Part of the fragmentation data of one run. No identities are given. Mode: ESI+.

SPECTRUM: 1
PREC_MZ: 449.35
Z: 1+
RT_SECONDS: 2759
m/z	RA
83.089	3
85.104	36
86.119	14
123.155	8
137.161	2
141.113	86
142.123	73
143.132	14
149.007	6
150.074	3
151.086	6
289.117	42
290.171	98
291.173	100
307.105	8
308.190	20
309.247	26
389.469	3
391.476	9
403.397	2
407.467	4
431.391	47
//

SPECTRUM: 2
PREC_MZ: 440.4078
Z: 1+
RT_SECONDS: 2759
m/z	RA
123.116	2
283.262	10
300.289	14
340.320	59
384.346	3
440.408	100
//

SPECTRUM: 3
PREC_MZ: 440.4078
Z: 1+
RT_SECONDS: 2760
m/z	RA
283.312	13
300.313	19
340.380	100
384.372	7
//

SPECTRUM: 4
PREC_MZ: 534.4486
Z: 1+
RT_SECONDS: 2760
m/z	RA
184.113	3
214.232	3
227.174	12
237.260	4
251.071	3
255.214	3
348.112	3
404.302	3
422.299	7
432.478	3
447.381	9
471.498	4
474.545	5
475.419	4
476.459	8
478.064	21
479.143	22
488.538	4
489.411	5
498.546	6
499.244	9
502.491	5
506.421	4
516.458	100
517.479	39
525.527	5
528.487	5
530.068	3
//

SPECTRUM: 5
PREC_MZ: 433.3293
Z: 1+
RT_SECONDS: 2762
m/z	RA
99.115	16
123.147	3
127.067	56
137.184	2
141.104	64
149.005	33
151.189	2
163.137	2
167.116	2
181.118	3
265.265	2
275.084	91
289.093	100
293.138	17
307.233	22
321.037	4
359.436	2
363.307	2
375.405	7
377.216	6
397.297	3
414.728	3
415.407	31
416.336	3
//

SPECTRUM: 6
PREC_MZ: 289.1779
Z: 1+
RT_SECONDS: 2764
m/z	RA
106.093	16
107.112	9
114.124	3
121.136	3
124.144	2
135.160	4
137.092	6
159.190	3
167.114	5
181.041	2
189.220	2
192.993	8
201.147	3
203.254	3
219.210	5
227.235	7
229.197	13
231.239	2
233.178	10
245.308	3
247.306	11
253.281	7
254.192	6
261.263	5
271.222	100
272.291	5
273.024	2
//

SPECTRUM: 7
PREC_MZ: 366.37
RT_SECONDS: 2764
m/z	RA
95.085	4
97.101	6
100.075	3
109.101	4
111.116	5
114.091	4
121.101	2
123.116	3
125.132	2
128.107	3
135.117	4
142.122	3
149.132	4
156.138	3
163.148	3
170.154	2
184.169	3
198.185	3
212.201	3
226.216	3
240.232	3
254.247	3
268.263	3
282.278	2
310.310	2
331.335	18
349.346	23
366.373	100
//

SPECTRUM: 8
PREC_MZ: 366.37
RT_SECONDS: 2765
m/z	RA
111.142	2
156.036	3
163.132	2
170.189	3
184.180	3
198.191	4
212.245	5
240.249	7
254.311	6
268.271	7
282.302	7
296.308	6
310.370	6
331.369	45
349.400	100
350.110	3
//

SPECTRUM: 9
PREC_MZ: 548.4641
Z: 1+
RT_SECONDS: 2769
m/z	RA
210.200	6
211.266	4
227.174	4
228.163	3
249.226	4
265.300	4
270.256	3
293.209	3
294.199	3
313.366	6
394.442	5
404.383	3
447.679	4
457.409	6
484.580	3
488.462	8
490.533	8
493.265	100
502.609	6
503.508	5
513.506	5
517.522	3
529.417	3
530.510	98
531.505	34
532.687	5
539.150	3
540.020	4
//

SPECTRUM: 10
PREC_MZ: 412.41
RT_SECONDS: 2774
m/z	RA
123.086	6
125.078	4
167.149	6
301.238	2
338.418	4
356.412	5
359.391	6
366.375	5
370.414	8
377.413	48
394.481	100
395.450	27
//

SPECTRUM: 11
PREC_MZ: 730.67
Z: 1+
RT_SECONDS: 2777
m/z	RA
183.977	41
185.092	10
186.099	5
284.314	100
670.668	2
671.755	2
672.658	3
712.596	4
713.633	6
719.410	3
//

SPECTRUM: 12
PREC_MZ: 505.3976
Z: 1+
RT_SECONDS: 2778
m/z	RA
113.086	3
155.041	3
165.190	3
193.227	3
197.141	4
253.253	6
271.308	4
277.302	5
307.327	3
309.372	3
318.322	4
349.347	6
351.149	4
367.337	3
385.338	6
386.340	3
424.107	3
431.512	5
435.334	4
445.464	8
447.374	9
448.541	12
449.453	32
469.441	3
487.504	100
488.446	3
497.431	4
505.397	48
//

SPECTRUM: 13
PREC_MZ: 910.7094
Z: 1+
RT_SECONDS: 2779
m/z	RA
95.084	3
203.052	2
265.008	3
283.018	100
284.021	14
341.305	4
342.310	3
628.535	7
629.556	2
649.495	3
650.518	13
//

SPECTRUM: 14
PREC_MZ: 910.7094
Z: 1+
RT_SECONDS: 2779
m/z	RA
282.986	31
284.050	3
311.367	2
627.679	3
628.682	8
629.696	6
649.590	19
650.586	100
651.594	58
668.679	3
//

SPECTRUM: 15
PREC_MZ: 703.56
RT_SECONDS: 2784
m/z	RA
184.010	100
185.043	26
186.022	14
685.582	16
//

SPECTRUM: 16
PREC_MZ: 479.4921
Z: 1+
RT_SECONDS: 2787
m/z	RA
123.138	2
140.101	100
141.169	6
404.859	5
405.496	10
406.421	2
419.364	5
421.476	2
423.148	21
424.274	3
433.483	16
434.379	14
443.408	4
461.423	65
462.376	60
//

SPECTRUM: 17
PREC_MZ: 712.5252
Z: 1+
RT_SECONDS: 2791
m/z	RA
184.019	100
185.030	15
668.557	3
678.563	2
695.650	5
696.326	14
//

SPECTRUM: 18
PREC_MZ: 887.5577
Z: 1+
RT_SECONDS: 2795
m/z	RA
255.297	3
269.241	3
283.334	5
311.382	2
341.333	6
343.329	3
441.404	2
469.458	2
583.464	3
603.413	3
626.631	4
627.606	100
628.223	4
702.683	8
869.608	7
//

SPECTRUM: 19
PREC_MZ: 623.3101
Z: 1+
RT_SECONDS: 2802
m/z	RA
249.280	4
267.241	42
321.994	24
511.398	4
563.521	2
567.320	36
604.681	6
606.175	100
//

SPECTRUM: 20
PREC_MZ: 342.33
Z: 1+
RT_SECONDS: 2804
m/z	RA
282.315	100
314.304	19
324.324	5
//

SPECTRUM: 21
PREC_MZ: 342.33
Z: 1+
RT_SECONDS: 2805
m/z	RA
282.319	100
314.322	5
324.351	5
//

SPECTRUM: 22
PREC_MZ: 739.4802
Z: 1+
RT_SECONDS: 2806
m/z	RA
184.088	100
185.119	14
265.312	4
309.287	4
376.344	2
419.356	4
503.445	3
598.651	4
603.695	6
627.643	3
639.842	4
641.606	2
651.902	2
663.669	2
676.606	5
679.885	4
680.587	33
681.701	3
683.559	16
694.622	8
704.484	3
721.434	12
722.333	5
//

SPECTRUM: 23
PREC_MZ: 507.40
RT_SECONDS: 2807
m/z	RA
328.358	2
335.335	2
365.427	2
381.390	3
447.332	5
449.535	2
451.270	11
461.488	10
462.516	7
471.433	12
488.435	2
489.486	100
//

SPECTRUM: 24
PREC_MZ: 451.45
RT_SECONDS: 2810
m/z	RA
123.120	12
140.158	9
151.160	16
153.201	4
155.202	8
191.217	4
193.223	12
207.184	5
225.161	2
253.257	2
267.240	3
275.314	2
281.317	3
293.294	3
295.310	3
335.380	3
363.413	3
378.448	4
391.475	6
395.449	5
415.471	14
432.499	2
433.445	100
434.414	6
//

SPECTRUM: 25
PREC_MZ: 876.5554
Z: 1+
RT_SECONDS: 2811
m/z	RA
184.095	12
227.213	11
284.216	26
309.232	12
310.252	9
400.345	12
510.444	7
542.471	10
546.422	7
577.137	9
594.310	12
634.673	11
689.725	15
691.712	100
693.303	15
759.666	11
789.574	25
795.568	34
805.891	18
816.509	13
817.600	24
820.686	9
832.267	9
841.876	11
846.269	9
858.994	55
859.763	78
867.995	8
//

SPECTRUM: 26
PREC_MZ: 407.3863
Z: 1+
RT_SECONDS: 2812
m/z	RA
95.085	45
97.101	27
109.064	15
109.101	76
111.080	17
111.116	26
113.059	100
123.080	33
123.116	79
127.075	27
137.096	40
137.132	64
141.091	26
151.111	28
151.148	60
155.106	40
165.127	19
165.163	32
169.122	20
179.143	23
179.179	21
183.138	20
193.158	19
193.195	21
197.153	22
361.383	15
389.377	25
407.387	50
//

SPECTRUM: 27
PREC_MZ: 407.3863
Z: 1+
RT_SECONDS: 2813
m/z	RA
123.131	9
137.124	9
151.164	10
165.175	7
169.154	11
179.180	8
183.162	11
193.185	9
197.181	13
207.221	8
211.188	16
221.234	8
225.187	22
235.241	6
239.222	21
253.217	20
267.216	29
277.252	6
281.261	28
295.248	23
309.276	18
323.322	29
333.378	10
337.325	17
351.343	15
361.418	18
371.406	8
389.416	100
//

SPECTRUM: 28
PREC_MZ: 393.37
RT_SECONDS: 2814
m/z	RA
95.085	60
97.101	45
109.101	100
111.116	50
113.059	23
123.117	94
125.132	21
137.096	17
137.132	99
151.148	56
155.107	17
165.127	32
165.163	47
179.143	25
179.179	35
183.138	88
193.158	23
193.195	21
197.153	26
207.174	27
221.190	21
225.185	22
249.220	24
263.236	19
267.232	17
357.351	24
375.361	98
376.258	27
//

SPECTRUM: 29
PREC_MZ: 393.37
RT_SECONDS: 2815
m/z	RA
109.107	6
123.149	6
137.128	6
151.117	7
179.189	4
183.149	6
193.183	5
197.167	5
207.111	7
211.126	5
221.276	4
225.242	8
235.206	4
239.206	7
249.232	8
253.182	13
263.194	5
267.213	12
281.189	13
291.330	5
295.208	13
309.247	19
323.282	11
337.258	7
347.365	11
357.335	9
375.375	100
376.239	35
//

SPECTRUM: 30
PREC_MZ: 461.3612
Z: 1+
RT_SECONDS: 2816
m/z	RA
85.088	33
103.051	3
120.998	24
123.079	4
141.103	58
149.110	15
155.064	36
167.116	15
191.015	36
209.034	26
219.137	6
233.238	3
287.898	3
289.114	50
303.215	26
307.160	100
317.290	3
321.161	93
377.028	3
401.445	3
403.359	4
404.431	5
405.353	14
415.316	3
419.207	3
425.258	5
443.317	55
444.398	14
//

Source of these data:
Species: Homo sapiens
Mass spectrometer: LTQ Orbitrap Velos
Method: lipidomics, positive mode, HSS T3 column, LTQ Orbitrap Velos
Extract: MPLEx chloroform phase (lipids)
Time: 36 h
Material: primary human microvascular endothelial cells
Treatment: mock infection
Study: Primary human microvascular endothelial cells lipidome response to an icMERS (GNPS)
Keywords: omics, lipidomics, MERS-CoV
